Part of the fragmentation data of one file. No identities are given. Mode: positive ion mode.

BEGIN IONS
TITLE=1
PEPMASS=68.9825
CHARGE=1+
40.492 100
41.036 61
55.933 52
END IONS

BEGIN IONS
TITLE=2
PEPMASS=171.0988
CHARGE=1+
52.945 17
95.969 26
96.937 96
109.961 40
115.063 100
124.894 98
124.943 67
136.056 8
142.957 43
END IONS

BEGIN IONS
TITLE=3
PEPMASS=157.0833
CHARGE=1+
42.035 22
44.991 17
51.940 76
52.948 81
55.054 45
55.956 72
55.986 4
56.965 36
68.933 39
69.932 15
70.942 77
70.974 4
83.940 37
84.936 46
92.969 10
96.937 100
97.943 38
97.970 28
112.988 39
120.952 36
138.948 67
157.082 49
END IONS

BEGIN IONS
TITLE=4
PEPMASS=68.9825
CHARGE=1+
40.495 100
40.525 5
41.039 58
52.941 75
52.976 5
62.483 90
62.519 3
65.964 57
END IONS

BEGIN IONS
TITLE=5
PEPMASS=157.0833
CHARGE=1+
52.948 53
67.934 42
69.932 6
72.936 5
72.987 34
78.951 11
83.930 100
84.962 24
88.981 28
94.917 46
96.938 17
138.947 26
139.947 18
END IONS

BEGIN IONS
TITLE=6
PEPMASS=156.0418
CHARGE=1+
67.932 15
68.933 98
94.946 11
98.956 3
114.947 100
115.000 4
123.893 28
END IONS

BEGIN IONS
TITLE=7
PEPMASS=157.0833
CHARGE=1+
52.948 100
56.943 49
57.087 9
58.029 12
67.003 64
70.946 7
72.987 9
81.035 71
83.930 35
85.075 11
87.945 51
87.972 4
93.068 9
94.943 18
96.938 46
120.953 20
138.953 36
END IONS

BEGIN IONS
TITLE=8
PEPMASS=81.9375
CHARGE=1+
40.987 100
END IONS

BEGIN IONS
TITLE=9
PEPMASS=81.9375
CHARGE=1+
67.042 100
END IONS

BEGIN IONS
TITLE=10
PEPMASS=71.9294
40.251 7
42.033 12
43.018 4
43.055 20
43.453 8
43.952 19
44.050 48
53.039 22
55.934 30
57.057 100
57.203 5
70.064 5
71.930 43
END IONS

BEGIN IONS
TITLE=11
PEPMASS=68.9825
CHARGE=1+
40.495 100
41.001 12
42.034 81
49.988 23
49.999 10
52.940 10
53.155 12
53.261 7
65.965 8
END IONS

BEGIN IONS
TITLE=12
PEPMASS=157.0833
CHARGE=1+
51.940 47
56.943 26
69.070 49
72.985 67
83.928 40
96.938 70
113.020 19
120.953 100
139.058 5
END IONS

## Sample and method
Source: Homo sapiens
MS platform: 6545 Q-TOF LC/MS
Study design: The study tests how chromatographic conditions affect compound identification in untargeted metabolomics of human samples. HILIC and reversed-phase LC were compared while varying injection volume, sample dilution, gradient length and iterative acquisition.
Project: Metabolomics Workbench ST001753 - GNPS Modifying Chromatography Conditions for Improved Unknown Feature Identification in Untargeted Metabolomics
